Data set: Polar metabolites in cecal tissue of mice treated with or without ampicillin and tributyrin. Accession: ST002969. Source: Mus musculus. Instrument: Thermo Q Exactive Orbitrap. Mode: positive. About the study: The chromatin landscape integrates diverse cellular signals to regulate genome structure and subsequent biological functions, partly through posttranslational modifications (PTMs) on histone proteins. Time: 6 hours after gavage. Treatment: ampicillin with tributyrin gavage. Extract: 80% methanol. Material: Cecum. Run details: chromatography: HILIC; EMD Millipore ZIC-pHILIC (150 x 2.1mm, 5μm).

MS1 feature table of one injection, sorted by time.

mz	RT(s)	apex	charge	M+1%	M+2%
710.251	1016	1.8e5	-	-	-
846.307	1016	1.3e5	-	-	-
482.197	1016	7.1e4	1	22	-
708.107	1016	6.9e4	2	103	-
712.286	1016	6.8e4	1	26	-
666.245	1016	5.9e4	-	-	-
870.308	1016	5.9e4	1	55	24
466.214	1016	5.8e4	-	-	-
202.647	1017	4.0e5	-	-	-
105.074	1017	3.9e5	-	-	-
233.124	1017	1.5e5	-	-	-
84.081	1017	1.1e5	-	-	-
213.094	1017	8.1e4	-	-	-
83.085	1017	7.2e4	-	-	-
261.037	1017	6.6e4	-	-	-
132.065	1017	6.2e4	-	-	-
600.225	1018	9.8e4	1	28	-
706.224	1018	6.8e4	-	-	-
787.175	1018	5.9e4	-	-	-
100.075	1019	4.6e5	-	-	-
114.091	1019	4.4e5	-	-	-
147.113	1019	1.9e5	-	-	-
298.187	1019	1.7e5	-	-	-
298.059	1019	7.3e4	-	-	-
207.159	1019	6.0e4	-	-	-
676.257	1019	9.5e4	1	34	-
708.358	1019	7.2e4	-	-	-
226.180	1021	8.9e4	-	-	-
499.224	1021	3.2e5	1	18	4
851.263	1021	2.2e5	1	35	10
809.170	1021	9.5e4	1	30	-
329.098	1023	1.1e5	-	-	-
825.143	1023	6.9e4	-	-	-
319.161	1025	9.2e4	-	-	-
529.187	1027	6.5e4	-	-	-
191.066	1028	1.4e5	-	-	-
545.959	1029	7.8e4	1	11	9
134.081	1030	5.9e5	-	-	-
276.196	1030	5.1e5	1	21	-
100.076	1030	4.5e5	-	-	-
72.979	1030	1.2e5	-	-	-
100.039	1030	9.6e4	-	-	-
126.055	1030	8.6e4	-	-	-
109.101	1030	6.1e4	-	-	-
529.987	1031	1.3e5	1	13	-
61.040	1032	3.8e5	-	-	-
262.140	1032	3.0e5	-	-	-
304.161	1032	1.2e5	-	-	-
84.044	1034	1.4e5	-	-	-
584.089	1037	5.6e5	1	17	5
605.018	1037	1.7e5	1	17	10
567.062	1037	8.3e4	1	16	-
655.276	1037	7.9e4	1	37	9
290.146	1038	3.1e5	1	11	-
422.036	1038	2.4e5	-	-	-
405.009	1038	2.2e5	-	-	-
289.114	1038	6.9e4	-	-	-
152.057	1038	5.9e4	-	-	-
589.045	1038	2.9e5	1	18	-
611.027	1038	8.4e4	1	21	-
627.000	1038	8.1e4	1	17	11
260.197	1040	2.8e5	1	13	-
276.155	1040	8.2e4	-	-	-
439.156	1040	1.1e5	-	-	-
621.319	1040	6.1e4	-	-	-
364.065	1042	4.5e5	1	9	-
144.982	1042	3.8e5	1	5	-
366.096	1042	1.0e5	-	-	-
710.078	1042	2.0e5	-	-	-
709.935	1042	2.0e5	-	-	-
710.364	1042	9.1e4	-	-	-
827.922	1042	7.5e4	2	100	-
375.224	1044	3.6e5	1	20	-
106.086	1044	2.5e5	-	-	-
386.047	1044	6.7e4	-	-	-
126.077	1044	6.4e4	-	-	-
710.221	1044	1.4e5	-	-	-
828.089	1044	1.0e5	3	75	-
709.648	1044	6.3e4	-	-	-
621.444	1044	5.8e4	-	-	-
188.139	1046	3.0e5	1	10	-
709.791	1046	1.4e5	1	9	-
828.256	1046	9.4e4	-	-	-
323.145	1048	6.6e4	-	-	-
372.545	1048	6.3e4	-	-	-
654.186	1048	3.5e5	1	27	11
612.181	1048	8.9e4	1	25	7
327.596	1050	7.1e5	2	29	-
744.082	1050	3.0e5	1	28	7
146.980	1052	1.7e5	-	-	-
328.594	1052	6.5e4	-	-	-
664.116	1052	1.2e5	-	-	-
613.159	1052	8.4e4	-	-	-
167.093	1054	5.6e5	-	-	-
123.594	1054	2.6e5	-	-	-
138.066	1054	6.5e4	-	-	-
319.114	1054	5.9e4	-	-	-
83.060	1056	2.6e5	-	-	-
243.026	1056	1.2e5	-	-	-
261.037	1058	2.1e5	-	-	-
283.019	1058	1.8e5	-	-	-
278.063	1058	1.2e5	-	-	-
225.016	1058	9.7e4	-	-	-
298.993	1058	8.3e4	-	-	-
243.074	1058	7.2e4	-	-	-
127.039	1058	6.7e4	-	-	-
189.135	1059	4.9e5	1	7	-
116.070	1059	3.4e5	-	-	-
349.135	1059	3.3e5	1	16	-
142.948	1059	1.5e5	-	-	-
319.150	1059	1.4e5	-	-	-
315.158	1059	7.4e4	-	-	-
247.178	1059	6.1e4	-	-	-
320.109	1061	7.9e4	-	-	-
114.077	1063	6.2e4	-	-	-
277.103	1065	3.9e5	-	-	-
104.107	1065	3.8e5	-	-	-
84.911	1065	1.4e5	-	-	-
72.980	1065	1.3e5	-	-	-
227.016	1065	7.2e4	-	-	-
851.263	1068	3.9e5	1	33	10
846.308	1068	3.6e5	1	35	12
867.237	1068	1.7e5	1	33	16
242.990	1069	1.7e5	-	-	-
187.000	1069	9.8e4	-	-	-
222.061	1069	9.7e4	-	-	-
72.979	1071	1.8e5	-	-	-
285.069	1071	8.9e4	-	-	-
260.148	1071	7.1e4	-	-	-
263.087	1073	6.2e5	1	13	-
132.102	1073	2.8e5	-	-	-
83.060	1073	2.6e5	-	-	-
301.043	1073	1.3e5	-	-	-
216.632	1073	5.9e4	-	-	-
74.096	1075	5.6e5	-	-	-
100.076	1075	4.2e5	-	-	-
61.059	1075	4.1e5	-	-	-
291.082	1075	1.1e5	-	-	-
329.038	1075	1.0e5	-	-	-
537.099	1075	4.0e5	2	38	-
746.098	1075	2.3e5	1	27	7
271.143	1077	6.6e5	1	9	-
113.071	1077	8.8e4	-	-	-
64.016	1077	8.4e4	-	-	-
645.131	1077	7.4e4	1	24	14
330.093	1079	7.2e4	-	-	-
130.086	1081	3.7e5	1	8	-
249.072	1081	2.0e5	-	-	-
167.013	1081	1.2e5	-	-	-
253.133	1081	7.7e4	-	-	-
340.081	1081	6.3e4	-	-	-
61.053	1083	4.1e5	-	-	-
104.107	1083	3.6e5	1	6	-
151.035	1083	3.3e5	1	14	-
132.077	1083	3.1e5	-	-	-
158.922	1083	1.6e5	-	-	-
120.102	1083	1.5e5	-	-	-
372.216	1083	1.3e5	-	-	-
104.045	1083	6.3e4	-	-	-
86.908	1085	7.1e5	-	-	-
192.062	1085	6.0e4	-	-	-
175.144	1087	3.8e5	1	10	-
60.045	1087	1.4e5	-	-	-
140.082	1087	8.3e4	-	-	-
238.038	1087	6.2e4	-	-	-
657.122	1087	7.3e4	1	19	-
515.208	1087	6.6e4	1	21	-
144.102	1089	5.5e5	1	8	-
100.075	1089	4.7e5	-	-	-
132.102	1089	2.8e5	-	-	-
174.896	1089	1.3e5	-	-	-
295.999	1089	1.1e5	-	-	-
162.126	1089	6.4e4	-	-	-
635.141	1089	6.1e5	1	25	9
493.200	1089	1.9e5	1	19	-
444.031	1089	8.7e4	1	13	-
695.079	1089	7.1e4	1	28	-
72.979	1090	1.7e5	-	-	-
346.047	1090	6.0e4	-	-	-
673.097	1091	2.9e5	1	20	13
555.122	1091	7.4e4	1	26	46
711.052	1093	2.2e5	1	25	25
72.980	1094	1.1e5	-	-	-
212.852	1094	9.0e4	-	-	-
347.121	1094	7.3e4	-	-	-
727.026	1095	6.4e5	1	28	33
657.148	1095	3.9e5	1	28	11
749.008	1095	8.5e4	1	31	35
862.958	1095	6.2e4	1	19	21
308.081	1096	3.3e5	2	29	-
209.069	1096	2.1e5	-	-	-
277.095	1096	1.6e5	-	-	-
538.127	1096	5.9e4	1	22	-
199.084	1098	1.2e5	-	-	-
222.029	1098	6.8e4	-	-	-
484.116	1098	3.5e5	1	19	9
764.982	1098	2.5e5	1	37	46
802.938	1100	1.7e5	1	39	48
547.130	1100	1.4e5	1	18	16
232.040	1102	1.9e5	1	11	9
